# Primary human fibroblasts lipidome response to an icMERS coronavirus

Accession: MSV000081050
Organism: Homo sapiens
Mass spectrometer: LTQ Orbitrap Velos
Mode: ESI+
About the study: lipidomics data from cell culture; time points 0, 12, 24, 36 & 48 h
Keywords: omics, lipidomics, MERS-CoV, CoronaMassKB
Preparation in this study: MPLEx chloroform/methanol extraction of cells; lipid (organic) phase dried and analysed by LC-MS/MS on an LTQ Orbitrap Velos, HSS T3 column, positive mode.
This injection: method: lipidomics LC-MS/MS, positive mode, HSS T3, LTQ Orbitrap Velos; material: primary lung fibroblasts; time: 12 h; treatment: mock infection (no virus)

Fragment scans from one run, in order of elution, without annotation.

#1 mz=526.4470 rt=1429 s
199.0835: 47% | 244.1901: 2% | 283.2787: 100% | 284.2636: 4% | 406.3585: 3% | 414.7980: 6% | 463.5478: 5% | 508.4719: 6% | 509.4790: 17% | 518.4688: 2%

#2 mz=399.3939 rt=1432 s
128.9535: 3% | 143.0079: 3% | 199.0733: 15% | 205.1257: 2% | 273.1833: 3% | 296.2933: 5% | 309.2783: 28% | 310.2822: 100% | 324.0950: 3% | 353.3177: 2% | 357.8135: 2% | 381.3171: 8%

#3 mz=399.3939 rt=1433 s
199.0182: 11% | 255.1614: 11% | 273.2030: 4% | 283.2950: 2% | 296.3238: 4% | 299.1620: 83% | 309.2157: 14% | 310.2879: 56% | 311.3176: 4% | 315.2345: 2% | 336.3063: 6% | 339.1558: 10% | 341.2957: 3% | 343.2654: 10% | 354.3275: 100% | 355.4065: 4% | 357.3280: 2% | 363.4138: 4% | 371.3570: 2% | 381.3253: 33% | 382.3610: 9%

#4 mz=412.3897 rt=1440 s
352.4371: 100% | 354.3625: 7% | 369.4380: 2% | 376.4356: 2% | 394.4338: 17% | 395.4076: 10%

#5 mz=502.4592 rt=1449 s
140.0662: 6% | 251.2061: 4% | 363.4093: 43% | 389.4654: 8% | 390.4105: 100% | 391.3897: 2% | 485.4794: 3%

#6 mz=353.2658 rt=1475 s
95.0868: 18% | 97.0972: 8% | 109.0504: 45% | 111.0834: 16% | 123.0172: 38% | 125.0872: 11% | 127.1510: 11% | 137.1336: 21% | 151.0544: 53% | 165.1191: 16% | 179.2131: 16% | 191.2437: 28% | 193.0971: 37% | 205.2076: 10% | 211.1115: 9% | 221.1582: 8% | 225.2012: 9% | 233.2344: 8% | 241.1249: 7% | 275.2932: 13% | 291.3108: 12% | 293.2174: 12% | 295.2742: 8% | 297.2400: 8% | 309.3698: 15% | 317.3250: 57% | 335.3015: 100% | 336.2911: 49%

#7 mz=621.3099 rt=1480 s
335.3474: 2% | 415.2751: 4% | 465.3979: 2% | 491.3747: 2% | 536.6801: 7% | 553.6455: 2% | 556.3126: 2% | 560.5526: 2% | 561.4619: 3% | 563.5360: 4% | 565.2894: 100% | 566.4078: 30% | 586.6532: 4% | 602.6288: 3% | 603.5986: 11% | 604.4783: 4%

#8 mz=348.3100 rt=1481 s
89.0976: 20% | 89.9908: 9% | 95.0793: 4% | 107.1463: 5% | 111.0793: 6% | 125.0938: 3% | 129.0080: 4% | 133.0238: 21% | 134.0943: 12% | 148.9627: 7% | 151.1854: 100% | 152.1473: 44% | 152.8031: 11% | 162.1033: 7% | 195.0862: 3% | 215.2650: 7% | 234.1698: 2% | 235.1086: 4% | 237.1910: 3% | 243.2633: 3% | 260.2893: 3% | 265.2670: 3% | 285.7684: 18% | 288.3593: 11% | 290.0765: 3% | 293.2634: 6% | 303.3226: 8% | 306.2136: 6%

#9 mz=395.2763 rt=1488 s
91.0849: 5% | 95.0855: 6% | 109.1013: 14% | 111.1160: 6% | 123.1161: 8% | 140.1433: 5% | 149.0592: 15% | 163.1113: 7% | 201.1480: 17% | 229.1793: 15% | 231.1720: 5% | 236.0003: 4% | 243.9925: 4% | 244.7232: 4% | 254.8211: 5% | 339.2060: 14% | 339.3445: 4% | 350.3423: 7% | 359.2119: 5% | 395.2764: 100%

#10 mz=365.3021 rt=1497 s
97.1111: 37% | 109.0863: 15% | 123.0329: 31% | 137.1537: 10% | 149.1759: 14% | 151.1526: 11% | 179.0012: 14% | 205.2038: 10% | 211.1222: 13% | 221.2529: 13% | 239.2414: 10% | 243.1721: 15% | 249.2689: 19% | 250.0888: 12% | 253.2254: 100% | 254.3027: 12% | 263.2885: 12% | 265.1740: 12% | 266.1202: 10% | 267.2786: 15% | 277.2857: 23% | 287.2823: 13% | 291.2626: 16% | 295.3559: 18% | 305.2210: 46% | 321.3958: 11% | 324.1537: 20% | 350.3445: 12%

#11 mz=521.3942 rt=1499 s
249.2625: 6% | 296.3444: 4% | 297.2274: 5% | 301.1562: 5% | 311.2504: 4% | 335.3309: 5% | 383.3676: 6% | 391.4752: 4% | 393.4473: 6% | 401.1598: 6% | 417.4033: 7% | 420.4497: 8% | 431.5066: 4% | 441.1998: 4% | 458.4995: 10% | 461.4549: 34% | 462.4250: 11% | 463.6752: 15% | 476.1732: 23% | 477.2870: 4% | 486.4456: 16% | 489.8008: 4% | 493.5739: 4% | 502.7564: 5% | 503.5200: 100% | 504.4440: 85% | 505.2708: 7% | 512.8695: 8%

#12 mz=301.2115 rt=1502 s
111.0598: 8% | 121.1643: 7% | 135.1438: 12% | 143.1042: 7% | 149.0938: 8% | 151.0094: 7% | 187.1144: 7% | 217.1202: 7% | 227.1278: 17% | 228.1688: 16% | 231.2574: 12% | 240.2734: 66% | 241.0369: 14% | 242.1413: 7% | 245.2013: 15% | 255.2897: 35% | 256.3193: 10% | 258.1744: 9% | 259.2131: 16% | 263.3316: 8% | 265.1840: 15% | 266.2768: 31% | 269.2549: 11% | 271.2636: 25% | 273.2011: 13% | 279.3515: 9% | 283.2411: 100% | 289.9221: 6%

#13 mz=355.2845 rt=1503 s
95.0868: 11% | 103.0437: 2% | 109.0519: 5% | 111.1412: 3% | 127.0784: 38% | 137.1181: 4% | 155.0532: 51% | 195.1867: 2% | 243.1739: 2% | 267.1214: 8% | 269.1204: 2% | 281.1277: 3% | 285.0368: 9% | 295.1792: 100% | 296.2945: 12% | 299.3284: 5% | 313.2045: 14% | 314.2271: 3% | 320.3270: 4% | 327.3768: 6% | 337.3150: 17% | 338.3730: 16%

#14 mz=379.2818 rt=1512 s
151.0859: 3% | 195.1640: 2% | 239.2156: 3% | 250.0999: 4% | 261.1204: 2% | 265.3333: 3% | 267.2556: 5% | 281.3385: 2% | 301.3348: 3% | 309.2051: 3% | 317.3930: 2% | 319.2328: 33% | 320.3249: 2% | 323.4012: 8% | 334.3855: 100% | 335.2938: 5% | 336.1984: 3% | 337.3913: 4% | 361.4121: 94% | 362.3654: 15% | 370.8303: 3%

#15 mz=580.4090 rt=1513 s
301.2834: 10% | 302.2518: 4% | 376.2654: 3% | 439.4801: 3% | 440.3881: 2% | 496.4107: 100% | 497.4074: 9% | 524.3955: 19% | 525.4120: 5% | 562.4937: 4%

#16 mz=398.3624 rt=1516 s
309.2786: 100% | 398.3629: 50%

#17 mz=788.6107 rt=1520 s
97.1008: 3% | 111.1165: 2% | 117.0907: 5% | 125.0000: 2% | 133.0858: 42% | 177.1120: 10% | 184.0733: 100% | 185.0770: 4% | 227.2003: 9% | 603.5323: 2%

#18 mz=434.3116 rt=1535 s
136.9671: 20% | 161.9597: 17% | 177.9885: 55% | 179.0549: 22% | 189.1854: 8% | 207.2550: 8% | 225.2643: 8% | 283.2997: 20% | 284.3140: 37% | 321.1378: 10% | 322.9505: 29% | 324.9408: 14% | 334.3225: 16% | 347.1586: 12% | 349.2671: 8% | 374.2796: 10% | 376.3313: 28% | 377.2295: 15% | 378.3719: 14% | 388.3798: 10% | 389.3258: 32% | 390.3692: 7% | 398.4029: 25% | 399.2606: 12% | 404.3538: 7% | 413.2776: 10% | 416.3393: 100% | 417.3576: 51%

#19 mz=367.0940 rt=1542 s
95.1131: 5% | 97.0498: 4% | 108.9823: 4% | 123.1385: 18% | 137.1225: 11% | 139.1253: 4% | 151.1075: 9% | 160.0548: 3% | 163.0457: 4% | 191.1459: 4% | 205.1911: 5% | 207.1919: 5% | 223.1691: 5% | 247.1963: 5% | 275.2628: 4% | 289.3486: 5% | 293.1465: 7% | 307.2871: 19% | 308.9833: 100% | 310.1848: 4% | 311.2088: 34% | 323.3346: 4% | 325.3780: 6% | 331.3158: 21% | 338.7279: 6% | 340.0618: 31% | 349.3221: 69% | 350.4265: 7%

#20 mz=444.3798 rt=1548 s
120.0814: 7% | 139.1399: 6% | 255.2943: 7% | 270.2025: 10% | 301.2630: 32% | 311.3224: 30% | 318.1914: 11% | 323.3553: 7% | 324.3886: 36% | 325.3035: 100% | 332.2992: 9% | 359.2253: 30% | 360.2402: 6% | 363.3257: 6% | 368.4468: 7% | 381.3542: 22% | 384.3263: 14% | 385.2714: 11% | 386.2635: 14% | 388.4073: 7% | 389.2554: 13% | 399.2389: 38% | 400.3882: 12% | 403.3633: 7% | 426.4360: 83% | 427.2968: 70% | 428.1746: 20% | 429.1708: 13%

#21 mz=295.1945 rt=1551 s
95.0852: 2% | 97.1006: 1% | 109.1007: 2% | 123.1169: 2% | 277.2114: 1% | 295.1940: 100%

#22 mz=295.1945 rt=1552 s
81.0581: 5% | 95.0193: 4% | 97.1364: 5% | 109.1320: 14% | 111.0722: 9% | 123.1274: 12% | 125.1202: 17% | 151.0792: 23% | 153.1702: 3% | 177.0862: 5% | 180.1108: 3% | 181.1730: 3% | 183.2110: 11% | 195.1181: 5% | 211.1186: 9% | 217.1705: 3% | 221.1577: 5% | 225.1902: 6% | 233.0803: 3% | 235.2983: 15% | 236.0406: 4% | 237.2686: 3% | 239.2315: 3% | 249.2968: 12% | 259.1691: 4% | 267.1793: 4% | 277.2082: 100% | 278.2351: 13%

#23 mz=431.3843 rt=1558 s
95.0049: 4% | 107.0128: 3% | 130.9814: 4% | 147.0355: 3% | 149.0506: 6% | 163.0807: 12% | 173.0685: 31% | 181.1018: 3% | 191.0699: 8% | 198.1369: 6% | 208.1132: 3% | 209.0902: 15% | 226.1281: 10% | 227.1056: 4% | 228.1568: 21% | 244.0400: 100% | 272.1266: 9% | 385.1993: 2% | 386.3475: 6% | 413.3484: 3%

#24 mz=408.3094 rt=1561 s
220.1363: 17% | 221.1181: 89% | 222.1125: 20% | 248.1152: 10% | 249.1259: 33% | 250.1179: 100% | 266.1077: 81% | 267.0742: 7% | 278.1458: 4% | 294.2035: 7% | 362.3139: 68% | 363.2440: 17% | 390.4429: 6% | 391.3479: 2% | 406.2849: 18%

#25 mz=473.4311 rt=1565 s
198.0729: 8% | 208.1245: 9% | 225.8958: 9% | 235.1794: 6% | 239.1878: 11% | 244.0762: 9% | 307.1045: 8% | 311.1749: 6% | 316.3485: 6% | 342.3690: 8% | 354.3448: 5% | 356.3636: 7% | 357.3311: 8% | 380.4005: 7% | 385.2391: 6% | 389.2153: 8% | 393.0563: 6% | 410.4763: 11% | 413.4301: 7% | 417.3013: 70% | 418.3911: 12% | 431.3726: 10% | 441.4254: 8% | 455.4066: 100% | 456.3952: 61% | 464.9301: 10% | 465.9767: 8% | 473.4249: 24%

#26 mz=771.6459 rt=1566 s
184.0599: 41% | 237.2029: 16% | 338.3691: 12% | 350.2581: 14% | 355.2367: 21% | 369.2795: 16% | 385.2643: 37% | 398.4154: 23% | 439.2935: 16% | 462.7288: 13% | 515.3451: 21% | 532.4623: 36% | 589.8731: 22% | 623.6837: 14% | 647.7073: 16% | 655.4434: 13% | 665.4694: 21% | 679.4388: 40% | 687.0247: 19% | 712.6656: 73% | 719.1567: 13% | 728.8842: 32% | 735.4748: 22% | 740.6543: 76% | 753.7769: 21% | 754.6606: 25% | 763.0169: 43% | 771.6555: 100%

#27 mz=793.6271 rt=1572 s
222.1077: 11% | 345.8184: 9% | 359.2947: 7% | 379.3138: 7% | 408.3984: 100% | 423.6801: 7% | 489.2411: 7% | 537.9012: 15% | 599.7800: 7% | 605.4746: 11% | 606.6649: 12% | 607.8363: 28% | 608.6484: 83% | 633.2621: 11% | 652.5330: 7% | 656.5987: 9% | 663.6167: 7% | 693.5840: 11% | 695.7968: 10% | 710.6363: 16% | 719.9464: 9% | 735.6766: 23% | 740.0832: 7% | 752.0264: 13% | 754.6178: 9% | 757.7950: 11% | 775.9058: 24% | 776.7803: 9%

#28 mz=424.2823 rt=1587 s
97.0465: 3% | 197.0951: 3% | 220.1217: 3% | 223.1631: 3% | 237.1113: 100% | 265.2082: 11% | 266.1388: 48% | 282.2550: 12% | 289.2853: 3% | 313.2440: 3% | 325.0135: 3% | 326.2728: 9% | 340.1024: 6% | 348.3490: 3% | 361.2799: 5% | 364.3268: 6% | 365.3755: 5% | 366.3282: 3% | 367.0789: 4% | 378.3731: 14% | 379.3755: 5% | 380.2269: 3% | 382.2632: 3% | 388.4519: 7% | 389.1394: 5% | 407.4658: 98% | 414.9679: 3% | 422.2552: 7%

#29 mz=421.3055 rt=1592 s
193.1241: 5% | 331.3607: 3% | 339.2619: 2% | 358.3335: 35% | 361.3221: 5% | 363.4452: 3% | 365.3402: 4% | 375.4251: 2% | 376.3083: 100% | 377.2684: 2% | 393.3660: 3% | 403.3839: 42% | 404.2462: 5%

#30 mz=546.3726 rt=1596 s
157.0332: 5% | 208.0569: 3% | 268.9449: 3% | 278.1317: 3% | 293.2551: 6% | 349.2657: 3% | 391.3493: 4% | 407.8590: 3% | 420.2836: 4% | 424.4467: 3% | 426.4311: 3% | 434.2948: 4% | 459.4721: 6% | 461.2317: 7% | 465.3130: 4% | 473.5186: 3% | 483.5218: 7% | 484.4355: 5% | 486.5513: 8% | 487.4403: 85% | 488.5265: 14% | 501.5077: 9% | 502.5283: 8% | 511.5710: 16% | 527.7595: 8% | 528.6276: 55% | 529.5584: 100% | 535.3736: 3%

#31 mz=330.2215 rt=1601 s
94.9276: 6% | 130.0175: 6% | 134.9554: 5% | 148.0344: 10% | 148.9743: 4% | 158.0871: 8% | 176.1346: 4% | 183.1821: 6% | 190.0655: 4% | 213.0326: 4% | 227.1124: 4% | 228.8642: 5% | 240.1652: 4% | 251.1088: 4% | 252.2218: 7% | 253.0006: 9% | 254.1091: 4% | 267.1445: 6% | 269.2588: 8% | 270.2487: 100% | 272.2773: 6% | 285.2700: 11% | 286.1908: 4% | 288.1180: 4% | 311.3318: 5% | 312.2805: 30% | 313.2122: 5% | 314.0051: 5%

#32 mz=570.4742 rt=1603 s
215.0833: 61% | 216.1245: 4% | 260.2433: 5% | 311.2836: 100% | 312.2970: 15% | 371.3624: 2% | 510.4503: 3% | 512.4578: 3% | 552.5064: 7% | 553.4451: 13% | 562.1408: 2%

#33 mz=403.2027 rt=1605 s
149.0266: 3% | 263.3206: 2% | 271.2219: 3% | 277.3218: 3% | 291.3579: 4% | 329.2588: 9% | 343.0862: 2% | 347.2208: 100% | 348.2571: 5% | 357.3979: 3% | 358.3885: 3% | 361.2827: 3% | 375.4516: 2% | 385.3742: 14% | 386.4304: 3%

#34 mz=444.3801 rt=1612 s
177.1297: 5% | 185.1030: 2% | 311.3186: 8% | 318.3528: 6% | 325.3851: 4% | 341.2048: 5% | 381.3485: 4% | 384.3651: 2% | 399.3895: 9% | 426.3489: 16% | 427.2621: 12% | 428.2671: 3% | 429.1098: 100%

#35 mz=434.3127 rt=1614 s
149.0779: 17% | 153.1088: 9% | 179.2244: 8% | 208.2654: 8% | 211.0590: 14% | 252.1533: 11% | 257.2675: 8% | 287.2781: 15% | 299.3286: 11% | 313.3553: 30% | 320.9450: 33% | 322.1180: 14% | 323.0682: 35% | 324.9591: 20% | 347.3164: 24% | 350.6700: 11% | 374.1608: 12% | 375.2830: 15% | 376.4430: 22% | 377.4204: 32% | 379.3473: 9% | 388.3764: 15% | 390.2553: 9% | 391.1856: 10% | 399.2275: 20% | 403.1255: 8% | 416.3769: 100% | 417.3407: 100%

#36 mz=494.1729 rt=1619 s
123.0918: 7% | 137.0577: 4% | 140.1382: 11% | 169.0785: 6% | 209.1952: 4% | 219.9951: 4% | 228.0492: 4% | 239.0993: 6% | 253.1259: 5% | 350.6562: 6% | 376.3162: 5% | 409.0743: 11% | 420.2765: 5% | 421.4685: 5% | 431.0091: 9% | 433.4355: 9% | 434.3017: 7% | 436.5303: 13% | 438.3681: 8% | 450.7452: 5% | 458.4104: 7% | 459.4185: 13% | 462.7536: 5% | 467.4108: 20% | 475.4738: 25% | 476.4313: 100% | 477.4604: 40% | 486.2632: 4%

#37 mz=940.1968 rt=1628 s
199.1954: 2% | 340.1403: 19% | 455.4089: 3% | 538.3606: 2% | 566.2070: 100% | 584.2473: 53% | 614.5889: 4% | 643.3902: 2% | 646.0406: 2% | 656.7130: 2% | 702.2103: 2% | 722.3949: 2% | 780.8141: 3% | 809.1392: 10% | 850.4695: 3% | 855.9435: 3% | 864.5101: 2% | 865.4418: 2% | 879.6576: 3% | 881.7910: 6% | 898.1693: 2% | 912.9025: 2% | 918.8876: 3% | 921.8087: 6% | 923.1180: 11%

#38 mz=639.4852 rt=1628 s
133.0861: 4% | 291.1927: 4% | 292.2008: 3% | 375.2531: 6% | 376.2594: 25% | 384.2299: 4% | 426.3124: 6% | 468.2839: 5% | 510.3694: 100% | 576.4168: 4% | 594.4266: 99%

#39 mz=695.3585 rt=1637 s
184.1287: 28% | 185.1432: 17% | 233.1117: 17% | 263.2519: 26% | 307.3630: 19% | 311.2832: 30% | 388.3543: 20% | 452.3922: 20% | 509.0389: 21% | 510.5603: 24% | 521.6158: 16% | 571.5571: 59% | 593.0731: 21% | 594.5605: 100% | 595.8395: 17% | 596.5066: 31% | 597.6688: 17% | 607.6307: 18% | 621.7115: 26% | 637.7885: 43% | 648.0927: 16% | 651.3681: 19% | 661.5236: 17% | 662.5532: 20% | 669.4028: 25% | 676.9444: 21% | 677.8323: 52% | 687.0391: 32%

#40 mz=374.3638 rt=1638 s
113.0490: 7% | 122.0296: 5% | 149.1354: 4% | 189.0689: 7% | 215.7905: 4% | 229.2252: 10% | 238.1874: 4% | 245.1605: 5% | 280.1170: 7% | 283.3541: 18% | 286.3297: 5% | 311.3186: 7% | 314.1970: 10% | 314.9809: 16% | 316.1331: 5% | 319.2968: 5% | 326.3145: 44% | 327.2716: 14% | 328.3246: 6% | 329.2315: 16% | 330.3825: 9% | 332.3825: 5% | 333.3969: 4% | 339.1718: 5% | 347.2605: 9% | 356.4130: 100% | 357.3871: 59% | 358.3616: 9%

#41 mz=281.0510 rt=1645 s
95.0855: 1% | 97.1008: 1% | 109.1013: 1% | 123.1165: 1% | 265.0195: 1% | 281.0513: 100%

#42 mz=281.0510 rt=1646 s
67.0280: 3% | 97.0759: 3% | 109.0961: 6% | 115.0171: 3% | 121.0267: 4% | 123.0768: 4% | 139.1255: 4% | 146.1833: 3% | 149.0401: 4% | 161.1666: 3% | 171.1733: 3% | 179.2162: 13% | 197.2128: 4% | 204.0255: 3% | 205.1386: 3% | 206.1397: 6% | 207.1568: 3% | 221.2625: 18% | 223.2384: 7% | 224.9875: 27% | 235.2589: 7% | 245.2960: 17% | 249.0678: 2% | 263.2860: 100% | 264.3313: 10% | 267.0494: 6%

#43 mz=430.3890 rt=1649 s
98.9839: 17% | 208.9536: 3% | 210.9503: 3% | 311.2942: 80% | 312.2978: 100% | 343.0170: 3% | 349.2131: 2% | 361.0253: 4% | 430.3900: 19%

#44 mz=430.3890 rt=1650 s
95.0741: 4% | 131.0053: 3% | 149.0265: 4% | 163.1092: 11% | 173.0852: 20% | 175.0885: 8% | 181.1083: 9% | 191.0982: 6% | 193.1164: 7% | 198.1251: 11% | 209.0892: 12% | 211.1123: 5% | 226.1550: 9% | 227.1452: 14% | 228.1795: 53% | 229.2219: 4% | 242.2068: 4% | 244.1197: 100% | 245.1557: 4% | 256.1991: 4% | 258.2210: 4% | 272.1747: 15% | 311.3109: 65% | 312.3196: 30% | 320.9504: 6% | 340.3927: 3% | 386.2384: 6% | 413.3395: 6%

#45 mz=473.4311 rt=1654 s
182.1594: 8% | 189.1878: 9% | 223.0995: 10% | 225.2792: 8% | 228.2752: 15% | 235.0217: 10% | 237.2041: 21% | 251.1420: 8% | 255.2730: 13% | 311.3699: 8% | 335.2011: 8% | 347.3035: 28% | 357.3229: 14% | 362.3884: 29% | 387.0330: 9% | 396.4350: 8% | 399.4453: 11% | 410.4985: 7% | 413.4308: 12% | 415.3891: 32% | 417.3887: 81% | 418.2795: 13% | 429.9233: 8% | 437.5134: 20% | 438.4721: 7% | 442.2449: 7% | 455.5243: 100% | 456.4749: 54%

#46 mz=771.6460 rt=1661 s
171.1185: 19% | 173.1020: 16% | 175.0572: 33% | 184.1662: 77% | 209.1312: 44% | 210.9008: 22% | 226.2694: 20% | 228.2308: 51% | 244.1544: 100% | 369.3504: 18% | 386.0438: 18% | 513.8304: 20% | 613.9057: 16% | 630.6831: 29% | 633.2976: 36% | 648.6725: 17% | 659.9206: 26% | 673.4341: 20% | 703.5026: 22% | 711.8070: 69% | 712.6798: 89% | 713.6054: 54% | 739.5873: 24% | 740.6512: 33% | 753.6149: 53% | 754.4938: 75% | 756.4294: 22% | 771.6537: 90%

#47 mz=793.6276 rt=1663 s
184.0412: 8% | 220.1314: 3% | 221.1778: 10% | 249.1482: 4% | 250.1352: 18% | 266.1627: 11% | 334.3977: 3% | 362.4307: 16% | 396.3415: 2% | 408.2076: 100% | 408.8256: 3% | 524.5670: 2% | 606.7900: 4% | 607.9554: 7% | 608.6752: 14% | 620.3240: 2% | 664.6319: 4% | 681.5789: 3% | 693.7726: 3% | 696.3506: 3% | 718.9202: 2% | 732.4101: 2% | 734.9151: 3% | 735.7036: 11% | 746.3456: 3% | 750.5048: 3% | 758.4322: 4% | 775.8177: 9%

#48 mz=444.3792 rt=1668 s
177.1088: 10% | 178.0804: 6% | 187.1761: 19% | 224.1405: 51% | 263.2790: 31% | 285.3481: 7% | 311.2987: 34% | 317.2477: 11% | 332.0947: 11% | 341.1744: 10% | 362.1753: 19% | 363.6535: 12% | 367.3601: 5% | 388.4433: 10% | 399.7228: 5% | 409.3582: 17% | 410.7854: 28% | 426.5131: 100% | 427.3661: 100% | 428.4261: 11%

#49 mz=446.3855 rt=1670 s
167.0488: 7% | 226.1800: 45% | 258.1717: 8% | 285.1663: 7% | 287.2868: 10% | 288.3601: 16% | 301.3365: 10% | 307.2636: 14% | 308.1617: 16% | 319.1583: 7% | 320.2475: 15% | 341.0542: 16% | 350.3811: 8% | 351.2737: 7% | 359.3260: 14% | 386.2101: 9% | 387.2294: 7% | 388.2254: 10% | 390.3206: 15% | 400.4250: 6% | 401.2586: 22% | 410.3696: 7% | 411.4810: 20% | 414.7377: 8% | 428.2272: 66% | 430.2520: 100% | 431.1684: 10% | 437.7189: 19%

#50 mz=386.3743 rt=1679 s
98.0715: 11% | 122.0966: 7% | 130.1391: 7% | 142.0247: 6% | 183.2187: 11% | 189.2226: 5% | 211.0641: 7% | 217.2443: 8% | 218.0824: 11% | 227.0711: 8% | 247.1838: 7% | 259.2161: 7% | 282.2998: 7% | 283.3137: 7% | 295.3077: 6% | 297.3538: 82% | 301.2799: 11% | 323.2313: 6% | 327.3773: 7% | 328.2964: 14% | 329.0995: 6% | 330.2942: 6% | 341.2857: 28% | 345.9106: 8% | 350.3004: 7% | 351.4299: 13% | 368.3787: 81% | 369.4184: 100%

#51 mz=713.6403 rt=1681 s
222.1688: 23% | 415.3388: 23% | 444.2786: 34% | 447.4100: 31% | 478.4167: 27% | 551.5187: 34% | 573.4804: 30% | 583.4438: 25% | 612.8653: 26% | 615.7670: 44% | 617.3826: 48% | 626.5306: 40% | 628.2894: 81% | 629.1749: 42% | 631.2060: 24% | 632.1988: 100% | 652.3533: 34% | 653.6252: 78% | 654.6688: 71% | 655.6090: 75% | 665.6563: 33% | 669.3605: 52% | 672.1083: 36% | 677.5434: 42% | 681.7892: 23% | 695.6140: 72% | 696.4908: 33% | 697.2916: 34%
